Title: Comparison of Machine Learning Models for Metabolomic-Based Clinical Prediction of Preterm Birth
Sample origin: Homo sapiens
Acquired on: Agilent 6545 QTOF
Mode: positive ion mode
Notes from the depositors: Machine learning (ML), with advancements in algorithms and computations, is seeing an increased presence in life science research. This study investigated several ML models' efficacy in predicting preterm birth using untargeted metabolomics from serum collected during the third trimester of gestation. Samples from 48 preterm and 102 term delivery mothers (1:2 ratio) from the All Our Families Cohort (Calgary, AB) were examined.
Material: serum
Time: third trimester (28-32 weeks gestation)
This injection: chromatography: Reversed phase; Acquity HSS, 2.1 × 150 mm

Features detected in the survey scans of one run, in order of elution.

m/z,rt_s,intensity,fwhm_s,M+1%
509.307,680,2.4e3,8,26
897.609,680,8.7e2,10,-
460.801,681,1.8e3,11,-
457.821,681,1.4e3,12,21
361.176,681,1.2e3,8,-
552.882,682,2.0e3,12,58
555.360,682,4.2e3,12,55
460.299,682,3.8e3,11,15
458.323,682,8.4e2,11,36
341.265,682,6.9e2,5,-
505.346,682,7.1e2,5,-
707.489,683,1.3e3,10,42
651.422,683,6.1e2,13,-
647.941,684,8.7e2,14,80
650.419,685,1.8e3,14,72
524.368,686,9.4e2,8,-
649.447,686,9.2e2,6,-
479.260,687,1.3e3,4,26
336.288,687,1.1e3,5,27
350.304,687,7.3e2,5,-
605.422,688,1.1e3,6,-
327.228,688,1.8e3,4,22
723.427,688,1.6e3,3,40
530.868,689,1.6e3,13,-
533.346,690,3.5e3,13,20
628.406,690,2.0e3,14,-
626.430,690,7.8e2,12,-
435.808,690,7.6e2,10,48
561.396,690,1.3e3,6,31
531.370,690,9.2e2,14,-
853.584,690,8.0e2,10,-
438.286,691,1.8e3,12,44
315.228,691,1.1e3,9,-
303.230,691,7.7e2,4,-
512.413,691,6.3e2,6,-
533.848,691,1.9e3,13,-
325.213,691,1.3e3,5,22
628.908,692,1.4e3,13,42
743.395,692,6.1e2,3,-
348.288,692,7.6e2,5,-
517.369,692,1.4e3,6,-
233.189,693,7.6e2,3,-
473.343,693,1.3e3,6,31
625.929,693,9.5e2,13,-
429.317,695,1.2e3,6,34
385.291,695,6.0e2,6,-
122.096,696,6.2e2,79,-
604.417,696,7.7e2,12,-
606.393,697,1.9e3,14,-
512.502,697,1.9e3,5,33
511.333,698,2.6e3,12,21
508.855,698,1.5e3,12,-
701.453,698,6.2e2,14,-
511.835,699,1.7e3,11,-
606.895,699,1.3e3,14,-
603.915,699,1.0e3,12,-
448.289,700,3.5e3,4,20
331.223,700,8.6e2,4,-
509.356,700,7.8e2,13,39
416.273,701,8.5e2,9,-
809.557,701,6.8e2,11,-
105.953,701,8.1e2,92,-
311.218,702,1.0e3,3,-
493.275,704,1.0e3,3,-
584.881,705,1.0e3,13,-
581.902,705,8.9e2,13,-
584.380,706,1.7e3,14,28
489.822,706,9.3e2,12,37
315.228,706,3.8e3,4,21
297.239,706,1.8e3,4,-
385.290,706,6.3e2,4,-
338.304,706,6.0e2,4,-
341.265,707,1.1e3,4,-
679.440,707,7.3e2,14,-
199.169,707,2.6e3,3,-
332.278,707,1.9e3,5,17
489.320,707,1.8e3,13,-
111.116,707,1.8e3,4,-
481.348,707,1.0e3,4,37
507.363,707,7.1e2,12,-
549.338,708,1.5e3,5,35
582.404,708,6.0e2,12,-
486.842,709,9.2e2,11,-
303.230,710,8.0e2,4,-
313.233,710,7.6e2,4,-
359.150,711,1.2e3,4,-
465.354,711,1.1e3,4,25
425.361,711,6.7e2,4,-
336.309,711,6.4e2,3,-
103.955,711,1.9e3,92,-
146.980,713,3.3e3,89,-
562.367,714,1.3e3,13,63
559.889,714,7.9e2,13,-
657.427,714,7.3e2,13,83
472.304,715,8.4e2,3,-
560.392,715,6.8e2,11,-
335.150,716,3.2e3,4,15
609.395,716,7.4e2,3,-
279.231,716,8.1e2,4,-
496.361,716,1.1e3,4,32
473.286,717,1.3e3,5,42
467.307,717,8.5e2,9,54
466.533,718,1.6e3,7,30
663.463,719,6.3e2,7,-
467.371,719,7.0e2,5,-
355.280,720,1.3e3,8,-
378.356,720,6.2e2,6,-
311.254,720,1.6e3,11,25
635.414,720,7.8e2,12,-
540.533,721,3.0e3,6,31
512.429,721,9.3e2,6,-
619.437,722,9.1e2,7,36
532.455,722,6.0e2,2,-
489.353,722,3.8e3,3,27
509.379,722,3.1e3,2,22
751.458,722,1.5e3,3,35
498.377,722,1.1e3,4,29
511.334,722,7.8e2,3,-
140.068,722,7.4e2,6,-
475.301,722,2.0e3,3,29
533.380,722,2.0e3,4,34
463.337,722,1.2e3,3,41
531.364,722,1.2e3,2,-
555.362,722,6.4e2,4,-
432.330,723,1.7e3,3,31
415.304,723,1.2e3,3,-
513.352,723,6.6e2,4,-
487.338,723,1.2e3,4,37
226.950,723,8.2e2,4,-
485.319,723,7.0e2,4,-
575.410,723,1.1e3,7,-
491.368,723,9.5e2,4,29
535.395,723,8.0e2,4,-
527.255,723,7.8e2,3,-
557.378,723,6.6e2,5,41
537.338,724,1.9e3,4,28
461.322,724,1.0e3,4,28
795.484,724,9.6e2,4,41
326.161,724,7.5e2,5,-
485.111,724,2.0e3,3,36
507.292,724,1.4e3,4,26
475.337,724,1.2e3,7,30
507.364,724,1.1e3,5,-
508.186,724,8.3e2,3,47
560.411,724,8.2e2,7,52
540.856,724,6.1e2,14,-
531.381,725,1.2e3,6,41
530.366,726,6.8e2,5,-
537.877,726,6.4e2,13,61
540.354,727,8.9e2,14,-
526.429,727,6.9e2,8,-
487.357,727,1.3e3,7,27
123.091,727,1.3e3,122,-
437.322,727,9.7e2,4,-
443.332,728,1.2e3,7,27
399.306,729,6.8e2,8,-
124.087,730,1.1e3,119,-
613.401,731,7.0e2,11,-
118.122,731,9.7e2,26,-
564.385,732,6.2e2,3,-
329.246,732,3.8e3,3,23
441.198,732,7.0e2,5,-
373.210,733,2.9e3,5,22
518.341,733,8.1e2,13,-
563.354,734,3.3e3,4,30
532.455,734,1.0e3,4,40
487.398,734,6.6e2,3,-
586.429,734,1.2e3,5,32
509.379,735,4.0e3,4,27
585.336,735,7.2e2,3,-
475.337,735,7.1e2,6,-
531.362,735,8.6e2,4,34
379.137,736,7.2e2,5,-
311.150,736,1.7e3,6,18
504.423,736,7.3e2,3,-
516.368,736,6.4e2,8,-
352.177,737,4.6e3,5,20
481.348,737,2.2e3,3,29
535.395,737,1.7e3,4,31
357.238,738,9.7e2,4,-
467.274,739,8.5e2,5,-
490.352,739,3.9e3,4,31
114.956,739,6.6e2,5,-
832.576,740,1.7e3,3,32
809.500,741,4.6e3,3,34
520.579,741,8.7e2,11,43
508.579,741,6.9e2,10,45
510.413,741,6.7e2,6,-
515.368,742,1.2e3,4,-
140.067,742,1.2e3,3,-
365.159,742,9.2e2,5,-
349.210,742,1.5e3,3,29
451.301,742,1.2e3,3,-
513.352,742,8.0e2,3,-
417.197,742,7.1e2,4,-
539.368,742,6.6e2,5,-
467.371,742,6.4e2,7,-
305.246,742,4.2e3,3,18
557.378,742,1.3e3,4,38
487.338,742,1.2e3,5,37
485.321,742,1.0e3,4,32
511.335,742,7.2e2,4,-
473.321,742,6.3e2,4,-
429.153,744,9.7e2,5,30
535.395,745,4.4e3,5,-
576.330,745,6.3e2,4,-
100.956,745,9.5e2,6,-
737.442,745,8.9e2,3,-
126.967,745,6.7e2,13,-
357.238,746,1.2e3,4,-
98.961,746,2.7e3,7,-
186.980,746,1.9e3,5,-
139.987,746,9.8e2,6,-
143.959,747,2.3e3,5,-
140.995,747,8.9e2,6,-
99.968,747,1.1e3,6,-
145.954,747,1.0e3,6,-
548.393,748,2.0e3,3,27
451.301,749,1.9e3,3,26
568.564,749,8.4e2,10,58
341.159,749,7.8e2,7,-
525.317,749,3.8e3,3,27
727.273,749,2.1e3,2,25
529.345,749,1.3e3,3,-
343.221,749,8.9e2,3,-
559.395,749,4.5e3,4,26
507.364,749,2.3e3,3,32
140.067,749,1.5e3,5,-
340.164,749,1.1e3,7,-
437.322,749,7.5e2,3,-
512.338,749,7.3e2,5,-
513.353,750,4.1e3,3,26
515.368,750,2.1e3,3,30
491.368,750,2.0e3,4,26
517.384,750,1.3e3,6,33
633.467,750,1.3e3,3,38
539.367,750,9.5e2,5,-
90.977,750,8.5e2,5,-
473.321,750,7.1e2,3,-
459.305,750,6.8e2,3,-
353.264,750,6.5e2,2,-
467.309,750,6.4e2,4,-
435.306,750,6.2e2,4,-
561.410,750,3.7e3,5,30
461.322,750,1.8e3,3,28
533.378,750,1.6e3,4,27
281.247,750,1.5e3,4,25
579.359,750,1.4e3,3,30
475.337,750,1.2e3,4,31
507.302,750,1.0e3,4,45
563.425,750,1.0e3,5,34
581.375,750,9.8e2,4,38
530.439,750,9.0e2,3,-
555.361,750,7.0e2,3,-
483.304,750,6.9e2,3,-
325.210,750,6.7e2,4,-
707.374,750,6.7e2,4,44
537.350,750,6.5e2,4,-
263.236,750,6.4e2,3,-
425.135,750,6.3e2,3,-
511.335,750,2.5e3,5,-
437.192,750,1.2e3,7,26
303.153,750,1.2e3,6,-
405.153,750,1.2e3,7,-
583.392,750,9.5e2,4,37
541.384,750,9.5e2,5,39
499.336,750,6.8e2,7,-
523.599,751,4.1e3,10,17
553.343,751,1.4e3,3,29
558.471,751,1.1e3,5,33
640.343,751,8.5e2,3,37
635.483,751,1.4e3,3,38
532.455,752,1.7e3,3,28
487.400,752,7.3e2,3,-
512.429,752,1.2e3,7,-
577.369,752,7.1e2,5,-
381.203,753,7.4e2,5,-
486.413,753,1.1e3,9,-
493.385,754,6.1e2,5,-
510.413,754,1.3e3,4,29
500.429,755,8.7e2,3,-
477.353,755,1.6e3,4,-
465.353,756,1.3e3,4,30
98.961,757,2.3e3,23,-
281.247,758,8.4e2,3,-
548.611,758,7.0e2,12,-
558.470,758,1.3e3,4,-
186.980,759,1.8e3,12,-
536.398,759,1.4e3,4,-
139.988,759,8.5e2,12,-
284.910,759,7.1e2,12,-
143.959,759,2.5e3,12,-
243.883,759,1.0e3,9,-
145.954,759,9.6e2,13,-
99.969,760,1.2e3,10,-
140.995,760,8.1e2,25,-
126.967,761,6.7e2,12,-
536.610,762,6.5e2,13,50
533.379,763,9.1e2,5,39
487.338,764,1.8e3,3,31
510.413,764,6.8e2,4,-
502.350,764,9.2e2,3,-
363.181,765,4.5e3,3,23
561.410,765,2.8e3,7,-
537.410,765,1.1e3,3,34
409.327,766,1.4e3,3,24
574.408,766,1.0e3,3,36
489.353,766,1.9e3,5,-
491.309,767,9.9e2,5,-
558.397,767,1.5e3,3,-
465.353,767,1.1e3,4,30
535.322,767,1.0e3,4,36
502.388,771,2.6e3,3,33
437.321,771,7.2e2,4,-
479.312,772,6.5e2,3,-
584.487,775,3.6e3,6,34
521.418,775,2.7e3,6,29
582.205,777,1.3e3,2,50
559.130,777,7.9e2,2,-
605.376,778,1.4e3,3,33
535.333,778,1.3e3,7,26
591.385,778,4.3e3,6,29
542.384,778,2.0e3,4,-
519.306,778,2.0e3,3,29
519.400,778,1.4e3,6,27
581.375,778,1.0e3,4,42
560.485,778,8.8e2,3,-
487.338,778,6.3e2,4,-
541.384,778,2.7e3,5,-
511.335,778,1.8e3,5,25
543.398,778,1.7e3,6,-
633.467,778,1.1e3,5,35
539.426,778,9.0e2,6,-
463.337,778,8.8e2,4,-
557.378,778,8.4e2,6,-
509.379,779,2.6e3,3,27
493.324,779,1.6e3,5,-
535.395,779,1.2e3,6,28
558.471,779,8.8e2,5,39
531.362,779,1.2e3,4,36
140.067,779,1.1e3,7,-
541.444,779,7.3e2,5,-
579.400,779,6.9e2,3,-
565.381,779,6.9e2,5,-
281.247,779,1.1e3,4,-
317.269,779,6.9e2,4,-
533.379,779,6.9e2,6,-
648.403,779,6.8e2,3,-
158.964,780,1.2e3,24,-
675.377,780,8.4e2,5,31
635.482,780,6.0e2,5,-
491.308,780,6.3e2,5,-
537.350,780,1.6e3,5,31
437.191,780,1.1e3,7,-
90.976,780,1.1e3,5,-
449.140,780,5.9e2,5,-
539.366,781,1.9e3,5,30
613.441,781,9.7e2,6,-
107.967,781,7.5e2,98,-
469.325,781,7.4e2,5,-
517.384,781,2.0e3,5,26
226.950,781,1.7e3,8,-
397.214,781,1.3e3,9,-
613.367,782,8.9e2,6,31
614.457,782,6.8e2,9,-
395.219,783,4.1e3,9,17
406.328,783,2.6e3,7,26
90.507,784,6.9e2,6,-
469.387,785,1.2e3,5,34
143.959,785,1.0e3,4,-
103.955,785,1.2e3,5,-
186.980,785,9.2e2,3,-
146.980,785,2.3e3,5,-
535.333,787,1.9e3,4,25
511.335,787,7.2e2,4,-
489.353,787,2.4e3,4,29
639.455,787,1.2e3,4,32
613.442,787,1.1e3,5,41
243.941,787,7.3e2,94,-
565.382,787,6.8e2,4,-
485.319,787,6.1e2,4,-
617.473,788,3.4e3,4,30
561.410,788,1.5e3,5,-
457.324,788,1.2e3,3,27
579.359,788,8.5e2,4,-
633.467,788,6.8e2,6,-
557.377,788,4.1e3,3,29
615.457,788,2.9e3,4,33
589.442,788,2.8e3,4,31
541.383,788,1.8e3,3,34
493.325,788,1.4e3,4,23
539.366,788,1.3e3,5,31
543.400,788,1.2e3,6,38
545.415,788,8.5e2,4,32
637.439,788,7.7e2,4,41
533.379,788,6.1e2,6,-
517.384,788,2.5e3,7,30
559.393,788,8.8e2,4,-
495.339,788,7.6e2,5,-
517.346,788,7.4e2,3,-
